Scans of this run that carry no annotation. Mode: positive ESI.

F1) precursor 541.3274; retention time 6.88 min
m/e  rel. int. [%]
89.0603  1
133.0850  1
227.2005  12
228.2036  2
475.2880  1
541.3268  100

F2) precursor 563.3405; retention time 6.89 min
m/e  rel. int. [%]
89.0585  1
133.0848  1
227.2005  12
228.2019  2
453.2751  2
453.7729  1
454.2756  1
475.2854  1
497.3006  9
497.8020  5
498.3017  1
505.2829  1
560.3282  1
560.8306  1
563.3401  100

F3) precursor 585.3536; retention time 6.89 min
m/e  rel. int. [%]
200.9570  1
227.2000  15
228.2026  2
395.1937  2
453.2746  3
453.7760  2
475.2870  22
475.7882  9
476.2906  3
483.2682  2
483.7737  1
497.2991  6
497.8029  3
505.2845  1
519.3159  22
519.8186  11
520.3172  3
527.7928  1
582.3502  2
585.3542  100

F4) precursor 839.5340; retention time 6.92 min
m/e  rel. int. [%]
227.2005  1
839.5341  100

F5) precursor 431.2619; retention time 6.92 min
m/e  rel. int. [%]
89.0589  6
95.0857  2
133.0869  5
161.0629  2
174.0727  5
196.0854  4
227.2002  100
228.2042  18
233.0702  3
277.0933  3
428.2525  4
428.7538  5
431.2606  30

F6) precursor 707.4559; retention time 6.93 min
m/e  rel. int. [%]
227.2005  1
707.4568  100

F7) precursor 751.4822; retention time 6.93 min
m/e  rel. int. [%]
751.4824  100
751.8495  1
751.9435  1

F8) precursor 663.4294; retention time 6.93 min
m/e  rel. int. [%]
463.2520  1
663.4303  100

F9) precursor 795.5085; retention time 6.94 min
m/e  rel. int. [%]
227.2003  1
663.4297  1
795.5082  100

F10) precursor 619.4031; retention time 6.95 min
m/e  rel. int. [%]
419.2253  1
619.4038  100

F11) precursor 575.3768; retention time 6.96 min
m/e  rel. int. [%]
375.1990  1
575.3774  100

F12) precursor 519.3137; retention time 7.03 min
m/e  rel. int. [%]
227.2010  10
393.2120  3
437.2334  3
443.2899  3
481.2636  7
517.3354  16
519.3130  100

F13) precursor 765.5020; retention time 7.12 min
m/e  rel. int. [%]
226.9543  3
288.9236  1
307.2628  4
427.1622  1
516.3602  1
763.1387  2
765.4985  100

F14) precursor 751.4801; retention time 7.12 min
m/e  rel. int. [%]
128.9532  3
216.9229  8
226.9495  5
307.2624  9
308.2710  8
748.1107  4
749.4644  4
749.9405  5
751.4787  100

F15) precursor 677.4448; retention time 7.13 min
m/e  rel. int. [%]
149.0240  1
200.9540  1
228.2022  1
673.9094  1
675.1446  1
677.4445  100

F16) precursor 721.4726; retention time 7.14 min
m/e  rel. int. [%]
158.9656  2
307.2621  2
320.8801  1
718.4371  1
719.4489  1
719.4843  1
721.4706  100

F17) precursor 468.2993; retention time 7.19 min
m/e  rel. int. [%]
133.0857  4
158.9653  3
468.2971  100

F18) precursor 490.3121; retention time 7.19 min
m/e  rel. int. [%]
177.1142  5
265.0815  21
367.1877  13
487.3220  48
487.3643  13
487.8026  7
488.3319  20
490.3114  100

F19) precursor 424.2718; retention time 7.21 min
m/e  rel. int. [%]
80.9463  9
220.9324  12
324.3263  9
422.2440  11
424.2726  100

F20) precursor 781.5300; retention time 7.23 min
m/e  rel. int. [%]
133.0854  1
276.2291  1
303.2344  1
307.2631  1
738.0996  1
738.4372  1
738.7751  1
778.4859  1
781.5286  100

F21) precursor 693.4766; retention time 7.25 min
m/e  rel. int. [%]
303.2299  1
437.1928  1
693.4761  100

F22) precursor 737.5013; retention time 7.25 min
m/e  rel. int. [%]
89.0567  2
200.9524  2
226.9532  1
303.2324  4
307.2608  3
605.4139  2
694.0752  1
694.4008  1
694.7434  2
734.4689  4
735.4369  1
737.5023  100

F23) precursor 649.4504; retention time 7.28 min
m/e  rel. int. [%]
89.0598  1
226.9595  1
307.2629  1
612.3740  2
612.8821  2
647.3721  1
649.4495  100

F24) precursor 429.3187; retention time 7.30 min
m/e  rel. int. [%]
158.9625  1
311.2943  12
312.2988  3
429.3188  100

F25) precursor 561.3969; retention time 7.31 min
m/e  rel. int. [%]
128.9515  3
559.5775  3
561.3969  100

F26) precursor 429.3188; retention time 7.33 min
m/e  rel. int. [%]
90.9756  2
158.9632  6
311.2951  45
312.2989  5
313.3040  2
359.2143  2
429.3187  100

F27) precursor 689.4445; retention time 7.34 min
m/e  rel. int. [%]
158.9615  3
226.9535  2
664.7301  4
665.0654  2
665.3966  4
687.4277  11
689.4445  100

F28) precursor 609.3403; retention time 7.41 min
m/e  rel. int. [%]
166.0875  2
200.9527  7
227.2010  12
307.2610  2
609.3394  100

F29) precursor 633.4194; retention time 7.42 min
m/e  rel. int. [%]
133.0889  3
158.9613  3
226.9502  9
307.2595  3
610.6904  14
611.0295  18
611.3649  10
630.4237  8
631.3798  3
631.4228  6
633.4177  100

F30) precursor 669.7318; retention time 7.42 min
m/e  rel. int. [%]
158.9659  4
200.9509  7
226.9483  3
307.2622  6
625.3660  7
625.7079  10
626.0314  3
626.3746  2
667.4061  3
669.7298  100

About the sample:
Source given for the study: Marine Sediment
Acquired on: impact
Material: marine reef sediment
Method: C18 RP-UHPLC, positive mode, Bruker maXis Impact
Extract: 50% methanol
Project: SEED Sediment Samples Dec 2018
